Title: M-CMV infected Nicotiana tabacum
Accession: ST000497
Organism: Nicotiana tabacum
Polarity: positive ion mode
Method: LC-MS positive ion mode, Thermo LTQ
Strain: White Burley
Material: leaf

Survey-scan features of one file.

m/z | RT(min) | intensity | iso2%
464.1 | 3.99 | 1.7e4 | -
408.3 | 3.99 | 1.6e4 | -
402.3 | 3.99 | 1.5e4 | -
529.4 | 3.99 | 1.4e4 | -
604.3 | 4.00 | 5.7e4 | -
602.3 | 4.00 | 2.7e4 | -
512.3 | 4.00 | 1.5e4 | -
386.3 | 4.00 | 1.5e4 | -
262.2 | 4.01 | 3.4e4 | -
242.1 | 4.01 | 2.7e4 | -
294.3 | 4.01 | 2.1e4 | -
295.2 | 4.01 | 2.4e4 | -
290.2 | 4.01 | 1.5e4 | -
839.4 | 4.02 | 7.2e4 | -
840.1 | 4.02 | 6.7e4 | -
221.4 | 4.02 | 6.6e4 | -
454.4 | 4.02 | 3.3e4 | -
381.4 | 4.02 | 2.7e4 | -
366.3 | 4.02 | 2.3e4 | -
457.5 | 4.02 | 1.9e4 | -
291.1 | 4.02 | 1.6e4 | -
452.1 | 4.02 | 1.6e4 | -
511.3 | 4.02 | 1.6e4 | -
875.9 | 4.02 | 1.4e4 | -
225.1 | 4.03 | 6.3e4 | -
308.2 | 4.03 | 4.1e4 | -
226.2 | 4.03 | 3.9e4 | -
346.2 | 4.03 | 3.5e4 | -
247.2 | 4.03 | 3.3e4 | -
313.3 | 4.03 | 1.7e4 | -
169.1 | 4.04 | 7.0e4 | -
295.9 | 4.04 | 3.4e4 | -
246.2 | 4.04 | 3.3e4 | -
162.1 | 4.04 | 2.4e4 | -
230.2 | 4.04 | 1.4e4 | -
476.2 | 4.04 | 2.5e4 | -
101.0 | 4.04 | 1.8e4 | -
309.4 | 4.04 | 1.7e4 | -
315.3 | 4.04 | 1.5e4 | -
380.2 | 4.04 | 1.5e4 | -
390.3 | 4.04 | 1.3e4 | -
441.3 | 4.04 | 1.3e4 | -
498.4 | 4.04 | 1.3e4 | -
475.9 | 4.05 | 4.0e4 | -
459.3 | 4.05 | 3.4e4 | -
481.4 | 4.05 | 2.9e4 | -
147.1 | 4.05 | 2.7e4 | -
80.2 | 4.06 | 1.5e4 | -
422.4 | 4.06 | 1.3e4 | -
368.3 | 4.07 | 2.2e4 | -
533.5 | 4.07 | 1.9e4 | -
876.5 | 4.07 | 1.7e4 | -
455.4 | 4.07 | 1.3e4 | -
124.0 | 4.07 | 5.4e4 | -
192.1 | 4.07 | 3.9e4 | -
292.3 | 4.07 | 3.2e4 | -
318.3 | 4.07 | 3.1e4 | -
317.4 | 4.07 | 2.7e4 | -
340.3 | 4.07 | 2.4e4 | -
339.2 | 4.07 | 2.2e4 | -
523.5 | 4.07 | 2.1e4 | -
334.2 | 4.07 | 1.9e4 | -
266.2 | 4.07 | 1.3e4 | -
548.1 | 4.07 | 1.3e4 | -
257.3 | 4.07 | 1.3e4 | -
116.0 | 4.08 | 4.5e4 | -
160.2 | 4.08 | 2.7e4 | -
170.1 | 4.08 | 2.4e4 | -
373.4 | 4.08 | 1.9e4 | -
418.5 | 4.08 | 1.9e4 | -
347.3 | 4.08 | 1.4e4 | -
175.1 | 4.08 | 1.3e4 | -
392.2 | 4.09 | 2.1e4 | -
900.6 | 4.09 | 1.7e4 | -
485.7 | 4.10 | 1.3e4 | -
235.1 | 4.11 | 2.9e4 | -
243.2 | 4.11 | 1.3e4 | -
404.4 | 4.12 | 7.3e4 | -
837.3 | 4.12 | 5.6e4 | -
249.2 | 4.12 | 4.9e4 | -
268.1 | 4.12 | 3.6e4 | -
242.1 | 4.12 | 3.4e4 | -
524.4 | 4.12 | 2.6e4 | -
790.0 | 4.12 | 1.7e4 | -
269.2 | 4.12 | 1.6e4 | -
881.6 | 4.13 | 1.9e4 | -
457.5 | 4.13 | 1.6e4 | -
298.3 | 4.13 | 6.3e4 | -
473.5 | 4.13 | 1.8e4 | -
451.6 | 4.13 | 1.8e4 | -
459.6 | 4.13 | 1.5e4 | -
208.1 | 4.14 | 3.6e4 | -
406.3 | 4.14 | 1.6e4 | -
264.2 | 4.14 | 1.3e4 | -
233.0 | 4.16 | 3.6e4 | -
251.2 | 4.16 | 2.7e4 | -
132.1 | 4.16 | 2.1e4 | -
114.1 | 4.16 | 1.9e4 | -
493.4 | 4.16 | 1.6e4 | -
120.0 | 4.16 | 1.4e4 | -
492.4 | 4.16 | 1.9e4 | -
822.0 | 4.17 | 2.4e4 | -
293.4 | 4.17 | 2.2e4 | -
584.3 | 4.17 | 1.3e4 | -
309.1 | 4.18 | 5.9e4 | -
305.2 | 4.18 | 4.7e4 | -
525.5 | 4.18 | 4.6e4 | -
757.6 | 4.18 | 3.3e4 | -
531.2 | 4.18 | 3.2e4 | -
753.2 | 4.18 | 1.9e4 | -
411.5 | 4.18 | 1.5e4 | -
291.2 | 4.18 | 1.4e4 | -
991.6 | 4.18 | 1.3e4 | -
519.1 | 4.18 | 1.3e4 | -
299.2 | 4.18 | 5.4e4 | -
241.2 | 4.18 | 5.0e4 | -
805.3 | 4.18 | 4.8e4 | -
389.4 | 4.18 | 4.2e4 | -
216.2 | 4.18 | 3.1e4 | -
969.3 | 4.18 | 2.4e4 | -
277.1 | 4.18 | 2.3e4 | -
238.2 | 4.18 | 2.0e4 | -
473.4 | 4.18 | 1.7e4 | -
827.5 | 4.18 | 1.6e4 | -
575.4 | 4.18 | 1.4e4 | -
353.3 | 4.19 | 3.4e4 | -
611.5 | 4.19 | 2.3e4 | -
440.5 | 4.19 | 1.5e4 | -
555.5 | 4.20 | 3.3e4 | -
643.9 | 4.20 | 1.5e4 | -
643.0 | 4.20 | 1.4e4 | -
363.2 | 4.21 | 2.2e4 | -
368.3 | 4.21 | 1.8e4 | -
642.2 | 4.21 | 1.5e4 | -
402.1 | 4.21 | 7.4e4 | -
837.0 | 4.21 | 2.4e4 | -
538.1 | 4.21 | 1.8e4 | -
218.1 | 4.22 | 4.2e4 | -
489.5 | 4.22 | 3.5e4 | -
341.4 | 4.22 | 2.9e4 | -
536.1 | 4.22 | 2.1e4 | -
356.3 | 4.22 | 1.8e4 | -
254.2 | 4.22 | 1.6e4 | -
812.8 | 4.22 | 1.4e4 | -
536.9 | 4.22 | 1.3e4 | -
250.2 | 4.23 | 7.4e4 | -
217.1 | 4.23 | 6.8e4 | -
412.4 | 4.23 | 5.4e4 | -
194.2 | 4.23 | 4.6e4 | -
405.2 | 4.23 | 3.8e4 | -
255.2 | 4.23 | 3.2e4 | -
522.4 | 4.23 | 3.0e4 | -
361.6 | 4.23 | 2.5e4 | -
672.0 | 4.23 | 2.2e4 | -
490.4 | 4.23 | 2.1e4 | -
458.4 | 4.23 | 1.6e4 | -
811.9 | 4.23 | 1.6e4 | -
240.1 | 4.23 | 1.5e4 | -
457.8 | 4.24 | 2.3e4 | -
523.4 | 4.24 | 2.1e4 | -
454.0 | 4.24 | 1.7e4 | -
488.8 | 4.24 | 1.6e4 | -
282.2 | 4.24 | 1.6e4 | -
257.1 | 4.24 | 2.6e4 | -
259.1 | 4.24 | 1.7e4 | -
749.6 | 4.24 | 1.6e4 | -
275.3 | 4.24 | 1.6e4 | -
258.2 | 4.24 | 1.4e4 | -
277.2 | 4.24 | 1.3e4 | -
390.3 | 4.25 | 2.4e4 | -
274.0 | 4.25 | 2.3e4 | -
276.0 | 4.25 | 2.3e4 | -
821.2 | 4.25 | 1.6e4 | -
970.2 | 4.25 | 1.5e4 | -
265.2 | 4.25 | 1.3e4 | -
859.6 | 4.25 | 1.3e4 | -
260.1 | 4.26 | 3.0e4 | -
148.1 | 4.26 | 1.9e4 | -
598.7 | 4.26 | 1.3e4 | -
554.5 | 4.26 | 5.1e4 | -
238.2 | 4.26 | 4.5e4 | -
362.2 | 4.26 | 3.1e4 | -
836.5 | 4.26 | 2.3e4 | -
367.3 | 4.26 | 1.8e4 | -
966.6 | 4.26 | 1.4e4 | -
420.3 | 4.26 | 1.2e4 | -
477.1 | 4.26 | 1.2e4 | -
446.3 | 4.27 | 2.7e4 | -
237.2 | 4.28 | 3.2e4 | -
406.3 | 4.28 | 2.4e4 | -
346.3 | 4.28 | 2.3e4 | -
347.3 | 4.28 | 1.5e4 | -
411.4 | 4.28 | 1.4e4 | -
433.4 | 4.28 | 6.0e4 | -
807.4 | 4.28 | 3.1e4 | -
459.4 | 4.28 | 1.7e4 | -
976.5 | 4.28 | 1.7e4 | -
315.2 | 4.29 | 4.6e4 | -
298.1 | 4.29 | 2.6e4 | -
824.4 | 4.29 | 2.4e4 | -
